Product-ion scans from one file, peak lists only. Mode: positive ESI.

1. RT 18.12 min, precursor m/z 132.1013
67.935|100  90.903|35  46.988|29  62.982|20  44.050|18  42.034|17  90.978|13  77.039|11  88.013|10  130.064|9
55.935|9  71.953|9  86.097|9  115.053|7  100.929|5  82.999|5  86.084|5  87.100|5  69.937|5  58.940|5
44.992|4  85.945|4  43.055|3  117.056|2  62.928|2  57.933|2  118.119|2  60.985|2

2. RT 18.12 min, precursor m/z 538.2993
244.164|100  538.301|83  281.047|24  147.112|17  120.081|12  167.090|12  466.836|12  502.908|11  267.143|10  382.074|10
283.039|10  529.258|10  314.160|10  531.756|10  112.082|9  315.076|9  503.234|8  128.086|7  511.266|7  186.127|7
400.827|7  524.085|6  374.159|6  209.120|6  215.136|6  486.179|5  226.151|5  421.109|5

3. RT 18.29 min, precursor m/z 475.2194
475.224|100  201.120|80  171.147|55  305.147|47  86.097|46  70.067|45  434.192|39  129.066|39  268.072|34  230.115|31
360.012|31  460.219|31  394.095|30  264.897|26  393.156|26  225.042|26  134.101|26  177.102|25  293.153|25  284.996|22
343.032|21  229.112|21  143.120|21  239.102|19  247.124|19  272.955|19  296.931|18  129.099|16

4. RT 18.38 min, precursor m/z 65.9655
65.966|100  40.018|13  51.022|6

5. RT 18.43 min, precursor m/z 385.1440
385.142|100  70.066|26  155.078|6  291.082|6  374.818|6  359.164|6  60.046|5  209.073|5  285.172|5  109.100|5
130.065|5  102.094|4  102.054|4  211.074|4  131.069|4  254.154|4  210.182|4  217.067|4  223.094|4  81.070|4
323.076|4  97.063|3  253.163|3  151.032|3  217.084|3  258.051|3  173.087|3  175.113|3

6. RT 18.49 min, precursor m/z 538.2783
251.148|100  437.228|89  538.272|44  234.120|21  398.174|19  438.235|16  252.152|14  178.131|13  169.134|13  510.275|12
300.056|9  494.582|9  110.070|9  357.878|9  328.104|9  173.090|8  392.663|8  395.080|8  216.128|8  430.213|8
166.062|7  177.081|7  192.111|7  462.234|7  425.193|7  288.127|6  417.031|6  324.139|6

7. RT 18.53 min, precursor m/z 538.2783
437.228|100  251.147|82  510.285|44  425.196|29  116.070|28  367.167|26  511.276|25  402.131|25  267.137|25  520.702|22
516.558|21  169.132|19  195.008|18  395.164|17  324.121|16  410.238|16  149.063|16  166.057|16  234.118|15  328.214|15
192.108|14  362.062|14  320.121|13  401.183|13  254.154|13  306.139|12  185.084|12  350.123|11

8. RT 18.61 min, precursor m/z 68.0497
68.050|100  41.039|70  40.019|38  51.940|5  40.048|1

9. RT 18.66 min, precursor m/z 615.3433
615.342|100  155.079|20  558.799|14  186.075|14  112.088|13  597.328|12  171.146|12  420.788|8  433.869|7  559.948|7
598.324|7  416.223|6  557.317|6  120.081|6  406.741|5  442.206|4  423.214|4  252.134|4  571.219|4  556.306|4
597.972|4  512.761|4  341.250|3  425.021|3  285.013|3  594.287|3  215.133|3  361.177|3

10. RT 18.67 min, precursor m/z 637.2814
504.208|100  203.101|74  120.079|68  637.285|67  522.218|60  185.094|58  286.105|53  417.174|47  60.044|44  270.109|40
563.401|38  485.480|37  260.117|35  542.793|34  87.056|33  339.128|33  486.195|31  350.175|30  217.096|28  346.133|28
539.110|25  399.162|25  226.117|24  436.179|24  494.230|24  435.185|24  433.165|23  476.121|23

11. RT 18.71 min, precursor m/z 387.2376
114.060|100  115.056|93  159.082|75  158.086|31  203.107|14  70.065|11  202.110|10  60.057|9  45.034|7  383.162|7
294.228|6  118.094|6  314.814|5  44.049|4  296.933|4  157.074|4  364.207|4  302.109|3  87.024|3  211.095|3
73.064|3  370.996|3  186.137|3  71.049|3  241.140|3  57.069|3  267.170|3  155.082|3

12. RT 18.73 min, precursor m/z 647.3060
405.179|100  453.074|11  511.293|11  647.311|10  613.053|10  406.173|10  268.928|9  324.124|6  251.100|6  387.164|5
517.207|4  405.105|4  518.988|4  367.169|4  407.205|4  405.919|3  641.565|3  629.294|3  628.978|3  614.739|3
212.105|2  397.214|2  184.065|2  243.127|2  387.898|1  398.212|1  367.137|1  349.132|1

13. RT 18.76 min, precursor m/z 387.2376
115.056|100  114.059|92  158.085|61  159.083|39  203.108|29  202.111|16  301.117|8  249.123|7  89.060|6  43.056|6
43.019|5  253.955|5  290.151|5  202.957|4  211.144|4  300.007|4  239.083|4  188.067|4  117.093|4  120.078|4
44.049|4  222.849|3  110.071|3  295.792|3  208.097|3  136.077|3  87.101|3  100.113|3

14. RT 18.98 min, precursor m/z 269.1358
181.083|100  195.000|90  123.042|67  153.054|50  222.871|45  122.103|42  178.130|40  140.050|39  228.083|37  149.057|36
155.064|34  123.081|33  66.033|31  130.974|29  136.061|26  123.118|23  167.855|20  86.094|20  168.857|19  95.084|16
156.067|16  139.071|15  94.063|14  174.964|13  225.092|13  151.983|12  133.098|12  138.017|11

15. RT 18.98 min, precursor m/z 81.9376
80.049|100  55.042|56  67.041|50  77.038|43  55.016|41  55.055|23  41.040|16  65.036|13  53.038|11  67.065|2

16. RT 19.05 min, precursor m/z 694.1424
694.139|100  617.887|21  544.534|20  600.088|15  633.260|9  199.083|8  653.741|8  561.300|7  615.101|6  558.049|5
497.093|5  547.223|4  613.611|4  129.102|4  467.956|3  653.784|3  368.168|3  247.139|3  680.359|2  502.195|2
379.088|2  614.224|2  659.635|1  618.011|1  497.142|1

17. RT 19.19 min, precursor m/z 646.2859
646.283|100  110.071|51  390.174|34  628.256|25  227.111|23  219.133|21  557.223|17  251.100|16  420.175|16  594.991|15
505.209|13  258.149|12  525.912|11  398.199|10  220.031|10  555.676|8  615.290|8  434.194|8  209.107|8  506.190|6
428.102|6  136.072|6  563.987|6  529.233|5  558.236|5  355.136|4  482.263|4  428.258|4

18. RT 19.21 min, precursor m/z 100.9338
72.937|100  55.934|33  44.050|19  55.055|16  56.965|5  56.053|5  56.942|4  43.054|3  71.928|3  72.080|2
83.086|2  43.019|2  83.050|2  51.941|2  58.029|2  45.053|2  74.013|2  44.997|2  42.042|1  84.044|1

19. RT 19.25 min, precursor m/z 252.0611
130.066|100  202.023|37  219.994|37  204.037|33  220.135|31  174.026|31  162.048|31  137.053|30  158.059|29  127.087|29
101.061|25  234.045|23  176.003|20  94.030|19  208.054|17  121.088|16  56.049|16  70.066|15  82.052|13  124.908|10
84.080|10  169.987|10  139.070|9  95.084|6  220.033|6  205.196|6  133.982|5  223.217|5

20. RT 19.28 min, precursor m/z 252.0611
130.065|100  202.024|50  220.030|29  109.934|14  234.071|12  146.055|10  200.031|10  107.053|9  108.080|8  217.055|8
199.978|7  85.078|7  178.060|5  158.059|4  120.081|4  95.085|4  163.099|3  130.166|3  146.977|2  163.979|2
130.118|1  174.032|1  167.066|1  132.079|1

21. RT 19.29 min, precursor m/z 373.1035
329.111|100  130.064|56  285.123|30  373.103|20  312.102|20  328.001|16  110.072|16  97.063|13  86.095|12  214.015|12
198.036|12  330.115|11  259.119|9  129.102|8  121.099|7  289.985|7  288.955|7  292.102|7  283.930|6  322.190|6
206.818|6  203.106|6  203.131|6  355.095|6  84.046|6  143.113|6  337.132|6  234.042|5

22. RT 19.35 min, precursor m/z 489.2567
243.132|100  86.097|85  261.142|57  229.119|56  262.148|38  226.111|35  245.067|33  187.104|30  247.133|28  428.944|28
471.234|27  115.087|25  271.098|25  183.112|23  225.095|21  390.690|21  436.135|20  342.204|19  142.055|17  213.994|17
312.967|17  327.663|17  382.993|17  307.028|15  317.140|15  461.004|15  442.997|15  176.985|14

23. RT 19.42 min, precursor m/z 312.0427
130.064|100  185.998|49  227.024|28  180.995|13  84.043|9  241.174|6  208.986|5  227.003|5  70.029|5  168.051|5
294.138|5  222.871|4  183.018|4  137.962|4  105.057|4  86.007|4  81.069|4  237.289|4  138.063|4  136.931|4
235.904|4  166.032|4  170.027|3  159.982|3  180.935|2  268.081|2  130.942|2  269.055|2

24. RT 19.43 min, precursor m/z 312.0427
130.064|100  227.025|42  185.997|36  182.113|8  190.067|7  159.984|7  220.101|7  135.012|6  238.009|5  187.001|5
177.090|4  168.042|4  101.069|4  180.996|4  232.058|4  251.021|4  225.118|4  131.068|3  151.872|3  207.056|3
51.940|3  183.011|3  227.002|3  187.024|3  236.021|3  188.072|3  249.067|2  109.067|2

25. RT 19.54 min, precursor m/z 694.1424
694.138|100  500.897|14  556.814|13  677.307|12  373.186|12  648.258|12  668.175|12  313.102|10  455.056|9  133.056|9
538.725|7  413.165|7  383.193|6  427.144|6  530.186|6  662.063|5  198.044|5  635.950|5  273.123|5  533.751|4
600.106|4  580.842|3  542.511|3  373.224|2  500.980|2  662.104|2  471.083|2  451.065|2

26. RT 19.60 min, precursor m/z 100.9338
72.937|100  55.935|27  55.055|13  43.018|13  44.050|10  83.087|4  72.081|4  73.082|2  44.992|2  51.938|2
56.049|2  58.028|2  84.937|2  56.942|2  56.966|1  59.050|1  68.942|1  56.057|1  72.052|1

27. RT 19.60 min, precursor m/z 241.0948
131.072|100  241.095|88  176.959|87  198.074|67  139.029|63  180.977|59  137.071|55  195.005|55  194.058|53  153.020|49
69.069|48  52.010|47  171.020|41  224.070|40  194.879|40  100.931|38  223.056|32  187.052|32  128.069|28  223.027|28
223.891|26  155.026|24  83.050|24  78.043|21  206.970|21  176.925|19  74.068|19  55.054|19

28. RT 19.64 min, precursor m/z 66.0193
65.964|100  65.037|58  65.993|2

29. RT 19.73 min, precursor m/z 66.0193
40.027|100

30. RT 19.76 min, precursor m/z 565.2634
391.160|100  235.105|99  263.099|69  101.071|52  280.132|33  462.243|33  456.878|29  211.107|27  84.044|26  518.133|24
228.134|23  490.226|23  102.075|22  507.768|22  491.251|21  286.138|20  312.179|18  507.272|18  190.086|18  550.925|18
483.231|18  116.892|17  264.109|17  279.162|16  438.866|16  499.246|16  392.144|16  373.149|15

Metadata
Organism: Homo sapiens
Acquired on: 6545 Q-TOF LC/MS
Project: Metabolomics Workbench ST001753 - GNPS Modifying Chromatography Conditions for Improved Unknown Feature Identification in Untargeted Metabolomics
